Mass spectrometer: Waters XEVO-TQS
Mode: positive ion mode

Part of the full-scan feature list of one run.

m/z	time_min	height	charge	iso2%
493.196	10.88	6.6e5	-	-
358.778	10.88	4.6e5	-	-
421.699	10.93	1.5e6	-	-
465.736	10.93	1.2e6	-	-
508.110	10.93	1.1e6	-	-
359.227	10.93	8.0e5	-	-
505.934	10.93	4.8e5	-	-
423.107	10.93	4.7e5	-	-
230.698	10.99	1.5e6	-	-
489.931	10.99	1.0e6	-	-
119.836	10.99	6.6e5	-	-
491.084	10.99	5.5e5	-	-
395.967	10.99	5.1e5	-	-
434.948	10.99	4.0e5	-	-
149.279	11.04	1.2e6	-	-
118.811	11.04	6.4e5	-	-
191.205	11.04	6.2e5	-	-
494.028	11.04	5.1e5	-	-
394.431	11.04	4.9e5	-	-
120.028	11.09	1.0e6	-	-
191.013	11.09	7.8e5	-	-
278.896	11.09	7.5e5	-	-
508.174	11.09	6.4e5	-	-
469.129	11.09	4.5e5	-	-
432.708	11.09	3.8e5	-	-
148.959	11.14	1.9e6	-	-
358.650	11.14	9.1e5	-	-
456.967	11.14	7.8e5	-	-
439.045	11.14	6.4e5	-	-
139.934	11.14	4.2e5	-	-
191.077	11.20	1.8e6	-	-
358.906	11.20	7.8e5	-	-
507.790	11.20	6.7e5	-	-
422.531	11.20	5.5e5	-	-
395.775	11.20	5.2e5	-	-
149.599	11.20	4.4e5	-	-
395.263	11.25	1.7e6	-	-
230.634	11.25	1.3e6	-	-
395.391	11.25	1.3e6	-	-
492.556	11.25	8.3e5	-	-
